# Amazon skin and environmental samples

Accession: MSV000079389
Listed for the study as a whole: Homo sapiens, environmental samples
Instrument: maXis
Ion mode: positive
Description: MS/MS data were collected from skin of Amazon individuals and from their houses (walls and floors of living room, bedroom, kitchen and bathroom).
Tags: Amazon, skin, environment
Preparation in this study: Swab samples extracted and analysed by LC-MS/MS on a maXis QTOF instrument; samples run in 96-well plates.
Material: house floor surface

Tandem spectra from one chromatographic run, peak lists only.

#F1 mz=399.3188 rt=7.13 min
mz:101.096 | y:0.509;
mz:123.119 | y:0.439;
mz:136.121 | y:0.566;
mz:137.132 | y:0.513;
mz:147.115 | y:0.561;
mz:191.179 | y:1.000;
mz:195.135 | y:0.588;
mz:299.164 | y:0.439;
mz:355.286 | y:0.570;
mz:391.259 | y:0.649

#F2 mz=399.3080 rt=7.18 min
mz:169.087 | y:0.077;
mz:203.107 | y:0.065;
mz:235.170 | y:0.068;
mz:255.235 | y:0.081;
mz:299.161 | y:0.084;
mz:363.176 | y:0.075;
mz:363.342 | y:0.121;
mz:381.309 | y:0.094;
mz:397.233 | y:0.071;
mz:399.308 | y:1.000

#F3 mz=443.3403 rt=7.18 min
mz:93.072 | y:0.104;
mz:95.084 | y:0.087;
mz:121.102 | y:0.085;
mz:139.081 | y:0.104;
mz:175.153 | y:0.089;
mz:279.209 | y:0.094;
mz:285.225 | y:0.120;
mz:427.364 | y:0.095;
mz:441.328 | y:0.090;
mz:443.336 | y:1.000

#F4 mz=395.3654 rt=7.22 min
mz:83.086 | y:0.878;
mz:133.099 | y:0.493;
mz:135.115 | y:0.463;
mz:145.101 | y:0.537;
mz:159.116 | y:0.463;
mz:377.325 | y:0.819;
mz:378.331 | y:0.473;
mz:379.306 | y:0.478;
mz:393.347 | y:1.000;
mz:395.364 | y:0.678

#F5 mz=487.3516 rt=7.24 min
mz:159.115 | y:0.114;
mz:163.148 | y:0.101;
mz:217.158 | y:0.204;
mz:233.155 | y:0.112;
mz:441.333 | y:0.121;
mz:442.336 | y:0.105;
mz:443.352 | y:0.112;
mz:484.334 | y:0.147;
mz:485.330 | y:0.178;
mz:487.358 | y:1.000

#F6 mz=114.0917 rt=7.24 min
mz:97.104 | y:0.147;
mz:114.091 | y:1.000

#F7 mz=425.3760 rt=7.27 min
mz:109.101 | y:0.444;
mz:119.089 | y:0.326;
mz:123.119 | y:0.465;
mz:151.097 | y:0.329;
mz:191.183 | y:0.296;
mz:199.146 | y:0.312;
mz:347.318 | y:0.439;
mz:423.297 | y:0.406;
mz:423.357 | y:0.296;
mz:425.376 | y:1.000

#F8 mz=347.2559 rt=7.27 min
mz:110.109 | y:0.189;
mz:121.099 | y:0.187;
mz:149.135 | y:0.281;
mz:151.102 | y:0.166;
mz:265.189 | y:0.174;
mz:300.240 | y:0.161;
mz:303.189 | y:0.189;
mz:321.656 | y:0.207;
mz:333.311 | y:0.177;
mz:347.252 | y:1.000

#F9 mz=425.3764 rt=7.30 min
mz:109.102 | y:0.851;
mz:121.100 | y:0.647;
mz:149.021 | y:0.715;
mz:151.097 | y:0.692;
mz:203.177 | y:0.683;
mz:285.183 | y:0.896;
mz:347.316 | y:1.000;
mz:405.293 | y:0.900;
mz:407.335 | y:0.701;
mz:407.342 | y:0.647

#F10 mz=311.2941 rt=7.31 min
mz:85.103 | y:0.535;
mz:95.085 | y:0.647;
mz:97.102 | y:0.457;
mz:109.101 | y:0.498;
mz:121.103 | y:0.531;
mz:125.096 | y:0.510;
mz:129.090 | y:0.494;
mz:163.149 | y:0.701;
mz:275.273 | y:0.751;
mz:293.290 | y:1.000

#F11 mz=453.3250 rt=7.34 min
mz:95.084 | y:0.281;
mz:97.099 | y:0.255;
mz:123.117 | y:0.234;
mz:159.119 | y:0.257;
mz:175.109 | y:0.224;
mz:187.148 | y:0.439;
mz:435.319 | y:0.307;
mz:437.373 | y:0.234;
mz:451.325 | y:0.290;
mz:453.323 | y:1.000

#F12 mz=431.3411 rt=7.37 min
mz:97.100 | y:0.591;
mz:105.072 | y:0.911;
mz:107.089 | y:0.552;
mz:121.101 | y:0.557;
mz:131.072 | y:0.532;
mz:219.137 | y:0.537;
mz:339.290 | y:1.000;
mz:413.321 | y:0.689;
mz:429.328 | y:0.650;
mz:429.376 | y:0.985

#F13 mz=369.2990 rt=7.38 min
mz:107.087 | y:0.604;
mz:114.093 | y:0.589;
mz:121.101 | y:0.498;
mz:133.107 | y:0.376;
mz:149.136 | y:0.365;
mz:211.205 | y:0.371;
mz:293.281 | y:1.000;
mz:351.295 | y:0.462;
mz:352.300 | y:0.437;
mz:369.297 | y:0.959

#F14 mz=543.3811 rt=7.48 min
mz:137.132 | y:0.338;
mz:175.135 | y:0.416;
mz:181.086 | y:0.368;
mz:211.097 | y:0.368;
mz:267.157 | y:0.466;
mz:273.182 | y:0.358;
mz:501.359 | y:0.392;
mz:525.375 | y:0.469;
mz:541.364 | y:1.000;
mz:543.379 | y:0.541

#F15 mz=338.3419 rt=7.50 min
mz:95.084 | y:0.442;
mz:109.103 | y:0.416;
mz:149.095 | y:0.363;
mz:175.151 | y:0.416;
mz:177.074 | y:0.421;
mz:195.138 | y:0.353;
mz:224.129 | y:0.511;
mz:321.320 | y:0.626;
mz:322.301 | y:0.379;
mz:338.345 | y:1.000

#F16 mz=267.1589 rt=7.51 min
mz:85.103 | y:0.101;
mz:98.983 | y:0.140;
mz:109.100 | y:0.172;
mz:131.087 | y:0.114;
mz:133.063 | y:0.090;
mz:172.100 | y:0.105;
mz:186.112 | y:0.282;
mz:195.175 | y:0.106;
mz:249.183 | y:0.105;
mz:267.157 | y:1.000

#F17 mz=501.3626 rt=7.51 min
mz:99.045 | y:0.577;
mz:133.086 | y:0.410;
mz:138.067 | y:0.366;
mz:169.082 | y:0.405;
mz:181.086 | y:0.410;
mz:411.336 | y:0.507;
mz:423.319 | y:0.410;
mz:482.396 | y:0.476;
mz:483.375 | y:0.458;
mz:499.368 | y:1.000

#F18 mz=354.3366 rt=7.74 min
mz:95.086 | y:0.396;
mz:97.101 | y:0.514;
mz:107.085 | y:0.440;
mz:175.149 | y:0.434;
mz:301.285 | y:0.420;
mz:319.301 | y:1.000;
mz:320.307 | y:0.412;
mz:336.327 | y:0.449;
mz:337.320 | y:0.436;
mz:354.334 | y:0.861

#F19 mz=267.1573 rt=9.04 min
mz:87.047 | y:0.105;
mz:87.108 | y:0.048;
mz:101.061 | y:0.159;
mz:111.023 | y:0.053;
mz:127.076 | y:0.044;
mz:172.097 | y:0.103;
mz:186.114 | y:0.197;
mz:187.115 | y:0.059;
mz:249.148 | y:0.160;
mz:267.158 | y:1.000

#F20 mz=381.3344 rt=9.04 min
mz:114.057 | y:0.132;
mz:121.101 | y:0.167;
mz:133.089 | y:0.134;
mz:237.113 | y:0.123;
mz:271.242 | y:0.134;
mz:291.188 | y:0.121;
mz:339.195 | y:0.121;
mz:364.316 | y:0.223;
mz:379.310 | y:0.121;
mz:381.333 | y:1.000

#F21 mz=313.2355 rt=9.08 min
mz:123.081 | y:0.069;
mz:143.981 | y:0.059;
mz:149.027 | y:0.068;
mz:150.028 | y:0.084;
mz:165.165 | y:0.067;
mz:197.096 | y:0.076;
mz:211.165 | y:0.065;
mz:239.147 | y:0.060;
mz:293.206 | y:0.060;
mz:313.235 | y:1.000

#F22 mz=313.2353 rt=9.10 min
mz:193.087 | y:0.056;
mz:195.139 | y:0.051;
mz:200.080 | y:0.049;
mz:228.067 | y:0.057;
mz:231.015 | y:0.066;
mz:256.151 | y:0.071;
mz:294.222 | y:0.046;
mz:299.146 | y:0.058;
mz:311.182 | y:0.059;
mz:313.235 | y:1.000

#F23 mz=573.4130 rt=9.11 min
mz:117.090 | y:0.101;
mz:177.113 | y:0.095;
mz:280.200 | y:0.096;
mz:289.173 | y:0.092;
mz:317.173 | y:1.000;
mz:318.174 | y:0.310;
mz:319.188 | y:0.214;
mz:570.446 | y:0.122;
mz:571.455 | y:0.865;
mz:573.415 | y:0.863

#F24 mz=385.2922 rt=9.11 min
mz:163.150 | y:0.054;
mz:202.118 | y:0.042;
mz:203.185 | y:0.050;
mz:210.135 | y:0.041;
mz:247.117 | y:0.041;
mz:333.355 | y:0.042;
mz:339.301 | y:0.042;
mz:383.277 | y:0.094;
mz:383.326 | y:0.106;
mz:385.292 | y:1.000

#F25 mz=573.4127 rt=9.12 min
mz:89.059 | y:0.084;
mz:173.136 | y:0.070;
mz:317.172 | y:0.948;
mz:318.178 | y:0.270;
mz:319.186 | y:0.222;
mz:535.440 | y:0.070;
mz:565.392 | y:0.145;
mz:570.437 | y:0.220;
mz:571.452 | y:1.000;
mz:573.414 | y:0.929

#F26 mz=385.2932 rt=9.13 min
mz:114.062 | y:0.044;
mz:185.141 | y:0.072;
mz:189.072 | y:0.047;
mz:249.143 | y:0.051;
mz:330.233 | y:0.049;
mz:354.178 | y:0.051;
mz:371.222 | y:0.047;
mz:383.283 | y:0.093;
mz:383.334 | y:0.067;
mz:385.291 | y:1.000

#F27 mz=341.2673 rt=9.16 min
mz:111.113 | y:0.084;
mz:114.091 | y:0.080;
mz:122.108 | y:0.087;
mz:249.149 | y:0.099;
mz:298.218 | y:0.080;
mz:301.145 | y:0.146;
mz:323.330 | y:0.082;
mz:339.176 | y:0.124;
mz:339.256 | y:0.078;
mz:341.266 | y:1.000

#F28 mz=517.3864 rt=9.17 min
mz:81.072 | y:0.122;
mz:105.068 | y:0.108;
mz:188.111 | y:0.101;
mz:233.114 | y:0.811;
mz:234.122 | y:0.112;
mz:235.131 | y:0.291;
mz:514.417 | y:0.153;
mz:515.369 | y:0.108;
mz:515.403 | y:0.247;
mz:517.384 | y:1.000

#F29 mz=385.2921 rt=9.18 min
mz:167.043 | y:0.059;
mz:202.121 | y:0.050;
mz:258.153 | y:0.053;
mz:259.083 | y:0.052;
mz:265.170 | y:0.051;
mz:290.950 | y:0.071;
mz:347.090 | y:0.052;
mz:383.277 | y:0.080;
mz:383.324 | y:0.111;
mz:385.293 | y:1.000

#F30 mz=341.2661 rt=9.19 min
mz:107.089 | y:0.049;
mz:155.072 | y:0.054;
mz:191.185 | y:0.064;
mz:200.122 | y:0.066;
mz:272.143 | y:0.049;
mz:301.133 | y:0.049;
mz:302.162 | y:0.057;
mz:339.252 | y:0.051;
mz:339.306 | y:0.061;
mz:341.265 | y:1.000

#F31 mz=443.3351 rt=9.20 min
mz:109.101 | y:0.063;
mz:171.146 | y:0.061;
mz:189.094 | y:0.069;
mz:189.162 | y:0.052;
mz:269.248 | y:0.065;
mz:329.284 | y:0.049;
mz:409.358 | y:0.067;
mz:441.298 | y:0.272;
mz:441.343 | y:0.071;
mz:443.335 | y:1.000

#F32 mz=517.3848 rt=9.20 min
mz:119.084 | y:0.207;
mz:233.115 | y:0.917;
mz:235.130 | y:0.553;
mz:249.158 | y:0.237;
mz:254.147 | y:0.204;
mz:514.418 | y:0.805;
mz:515.362 | y:0.323;
mz:515.414 | y:0.361;
mz:515.854 | y:0.213;
mz:517.384 | y:1.000

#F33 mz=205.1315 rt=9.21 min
mz:109.079 | y:0.181;
mz:130.085 | y:0.238;
mz:131.103 | y:0.178;
mz:144.103 | y:0.190;
mz:167.033 | y:0.232;
mz:176.078 | y:0.184;
mz:178.119 | y:0.178;
mz:188.092 | y:0.203;
mz:188.116 | y:0.184;
mz:205.132 | y:1.000

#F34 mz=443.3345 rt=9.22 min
mz:111.119 | y:0.063;
mz:112.047 | y:0.041;
mz:123.119 | y:0.033;
mz:153.154 | y:0.035;
mz:202.104 | y:0.043;
mz:309.141 | y:0.034;
mz:427.284 | y:0.063;
mz:441.305 | y:0.149;
mz:441.360 | y:0.032;
mz:443.336 | y:1.000

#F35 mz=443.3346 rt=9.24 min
mz:85.065 | y:0.050;
mz:191.177 | y:0.054;
mz:205.136 | y:0.050;
mz:254.099 | y:0.047;
mz:423.356 | y:0.049;
mz:426.265 | y:0.050;
mz:441.204 | y:0.066;
mz:441.302 | y:0.098;
mz:441.478 | y:0.056;
mz:443.334 | y:1.000

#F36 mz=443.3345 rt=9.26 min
mz:143.107 | y:0.049;
mz:161.135 | y:0.052;
mz:201.166 | y:0.078;
mz:213.157 | y:0.045;
mz:224.203 | y:0.058;
mz:409.265 | y:0.054;
mz:425.305 | y:0.046;
mz:441.300 | y:0.117;
mz:441.357 | y:0.089;
mz:443.334 | y:1.000

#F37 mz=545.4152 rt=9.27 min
mz:133.086 | y:0.120;
mz:151.150 | y:0.130;
mz:181.123 | y:0.109;
mz:199.133 | y:0.111;
mz:208.122 | y:0.116;
mz:261.148 | y:0.683;
mz:262.145 | y:0.163;
mz:291.191 | y:0.144;
mz:542.429 | y:0.140;
mz:545.415 | y:1.000

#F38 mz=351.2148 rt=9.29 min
mz:85.103 | y:0.071;
mz:97.102 | y:0.065;
mz:151.097 | y:0.160;
mz:177.127 | y:0.063;
mz:237.037 | y:0.066;
mz:333.299 | y:0.225;
mz:334.292 | y:0.107;
mz:335.279 | y:0.127;
mz:349.195 | y:0.104;
mz:351.215 | y:1.000

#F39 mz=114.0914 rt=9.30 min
mz:87.056 | y:0.064;
mz:114.092 | y:1.000

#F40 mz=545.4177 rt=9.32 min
mz:135.119 | y:0.154;
mz:261.147 | y:0.613;
mz:289.177 | y:0.250;
mz:357.151 | y:0.129;
mz:365.161 | y:0.129;
mz:487.322 | y:0.162;
mz:504.427 | y:0.141;
mz:543.355 | y:0.166;
mz:543.417 | y:0.227;
mz:545.418 | y:1.000

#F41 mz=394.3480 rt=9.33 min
mz:133.088 | y:0.031;
mz:159.110 | y:0.032;
mz:173.128 | y:0.030;
mz:187.160 | y:0.037;
mz:195.122 | y:0.065;
mz:224.127 | y:0.030;
mz:322.253 | y:0.052;
mz:377.327 | y:0.102;
mz:378.326 | y:0.042;
mz:394.347 | y:1.000

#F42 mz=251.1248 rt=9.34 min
mz:152.076 | y:0.115;
mz:164.071 | y:0.127;
mz:172.104 | y:0.115;
mz:175.138 | y:0.151;
mz:183.176 | y:0.122;
mz:219.149 | y:0.093;
mz:221.172 | y:0.122;
mz:232.107 | y:0.115;
mz:249.168 | y:0.179;
mz:251.128 | y:1.000

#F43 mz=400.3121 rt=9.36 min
mz:109.106 | y:0.069;
mz:124.088 | y:0.060;
mz:144.088 | y:0.059;
mz:151.141 | y:0.067;
mz:162.136 | y:0.060;
mz:213.117 | y:0.059;
mz:299.163 | y:0.108;
mz:357.200 | y:0.060;
mz:398.185 | y:0.067;
mz:400.312 | y:1.000

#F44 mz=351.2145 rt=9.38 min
mz:89.058 | y:0.101;
mz:151.097 | y:0.159;
mz:201.133 | y:0.073;
mz:333.170 | y:0.077;
mz:333.201 | y:0.114;
mz:333.302 | y:0.118;
mz:334.305 | y:0.129;
mz:335.277 | y:0.091;
mz:349.201 | y:0.303;
mz:351.215 | y:1.000

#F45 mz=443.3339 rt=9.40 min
mz:109.029 | y:0.056;
mz:109.100 | y:0.084;
mz:119.084 | y:0.065;
mz:137.132 | y:0.053;
mz:149.100 | y:0.053;
mz:205.191 | y:0.056;
mz:279.270 | y:0.050;
mz:441.217 | y:0.065;
mz:441.359 | y:0.084;
mz:443.334 | y:1.000

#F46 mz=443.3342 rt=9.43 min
mz:149.136 | y:0.052;
mz:215.128 | y:0.039;
mz:225.109 | y:0.044;
mz:241.168 | y:0.041;
mz:321.236 | y:0.042;
mz:425.392 | y:0.039;
mz:441.193 | y:0.065;
mz:441.308 | y:0.056;
mz:441.364 | y:0.084;
mz:443.336 | y:1.000

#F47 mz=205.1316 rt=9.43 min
mz:101.060 | y:0.164;
mz:122.099 | y:0.133;
mz:130.091 | y:0.135;
mz:148.087 | y:0.142;
mz:149.114 | y:0.164;
mz:163.105 | y:0.145;
mz:165.113 | y:0.145;
mz:175.075 | y:0.140;
mz:178.129 | y:0.135;
mz:205.133 | y:1.000

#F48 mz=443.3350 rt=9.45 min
mz:98.029 | y:0.044;
mz:109.104 | y:0.062;
mz:137.063 | y:0.047;
mz:211.090 | y:0.046;
mz:398.337 | y:0.052;
mz:425.379 | y:0.050;
mz:441.184 | y:0.074;
mz:441.356 | y:0.060;
mz:441.696 | y:0.054;
mz:443.334 | y:1.000

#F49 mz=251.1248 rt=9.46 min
mz:93.067 | y:0.165;
mz:95.085 | y:0.092;
mz:167.102 | y:0.154;
mz:172.096 | y:0.106;
mz:178.057 | y:0.130;
mz:194.132 | y:0.111;
mz:223.084 | y:0.152;
mz:233.196 | y:0.111;
mz:235.164 | y:0.092;
mz:251.123 | y:1.000

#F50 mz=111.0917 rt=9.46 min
mz:110.072 | y:0.209;
mz:110.878 | y:0.073;
mz:111.021 | y:0.123;
mz:111.056 | y:0.178;
mz:111.069 | y:0.295;
mz:111.092 | y:1.000

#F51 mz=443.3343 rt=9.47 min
mz:135.087 | y:0.049;
mz:189.115 | y:0.041;
mz:206.208 | y:0.041;
mz:274.269 | y:0.046;
mz:399.249 | y:0.071;
mz:400.258 | y:0.046;
mz:441.187 | y:0.049;
mz:441.321 | y:0.049;
mz:441.396 | y:0.039;
mz:443.334 | y:1.000

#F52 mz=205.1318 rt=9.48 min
mz:98.080 | y:0.120;
mz:101.058 | y:0.145;
mz:122.075 | y:0.227;
mz:130.083 | y:0.125;
mz:144.100 | y:0.120;
mz:162.103 | y:0.133;
mz:163.090 | y:0.143;
mz:165.963 | y:0.161;
mz:178.123 | y:0.120;
mz:205.133 | y:1.000

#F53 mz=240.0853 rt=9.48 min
mz:95.085 | y:0.268;
mz:158.077 | y:0.290;
mz:172.099 | y:1.000;
mz:173.105 | y:0.332;
mz:180.065 | y:0.242;
mz:185.107 | y:0.247;
mz:186.222 | y:0.316;
mz:217.006 | y:0.316;
mz:223.101 | y:0.274;
mz:240.087 | y:0.426

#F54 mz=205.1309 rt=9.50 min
mz:96.082 | y:0.261;
mz:101.060 | y:0.229;
mz:102.066 | y:0.375;
mz:113.064 | y:0.290;
mz:125.062 | y:0.249;
mz:130.078 | y:0.216;
mz:148.101 | y:0.241;
mz:166.099 | y:0.204;
mz:188.097 | y:0.265;
mz:205.132 | y:1.000

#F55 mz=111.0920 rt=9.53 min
mz:100.013 | y:0.085;
mz:111.092 | y:1.000

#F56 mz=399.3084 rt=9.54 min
mz:199.077 | y:0.028;
mz:205.082 | y:0.018;
mz:214.041 | y:0.018;
mz:254.103 | y:0.037;
mz:279.196 | y:0.021;
mz:299.159 | y:0.048;
mz:300.167 | y:0.023;
mz:397.289 | y:0.021;
mz:397.339 | y:0.029;
mz:399.309 | y:1.000

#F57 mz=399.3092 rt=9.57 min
mz:83.087 | y:0.014;
mz:199.074 | y:0.028;
mz:217.082 | y:0.014;
mz:299.162 | y:0.021;
mz:316.242 | y:0.014;
mz:329.273 | y:0.015;
mz:365.829 | y:0.016;
mz:380.313 | y:0.020;
mz:397.296 | y:0.018;
mz:399.309 | y:1.000

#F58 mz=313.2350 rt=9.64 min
mz:95.058 | y:0.069;
mz:127.116 | y:0.050;
mz:162.098 | y:0.084;
mz:165.127 | y:0.046;
mz:213.146 | y:0.048;
mz:244.126 | y:0.049;
mz:251.123 | y:0.054;
mz:271.176 | y:0.067;
mz:297.350 | y:0.065;
mz:313.235 | y:1.000

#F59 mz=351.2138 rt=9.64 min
mz:85.102 | y:0.112;
mz:89.064 | y:0.086;
mz:111.086 | y:0.102;
mz:133.088 | y:0.130;
mz:151.096 | y:0.119;
mz:333.205 | y:0.112;
mz:333.302 | y:0.232;
mz:335.273 | y:0.098;
mz:349.198 | y:0.291;
mz:351.213 | y:1.000

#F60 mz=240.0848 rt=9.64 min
mz:100.087 | y:0.329;
mz:118.069 | y:0.209;
mz:141.144 | y:0.278;
mz:158.082 | y:0.530;
mz:170.094 | y:0.248;
mz:172.096 | y:0.705;
mz:173.084 | y:0.244;
mz:200.074 | y:0.244;
mz:222.084 | y:0.214;
mz:240.086 | y:1.000
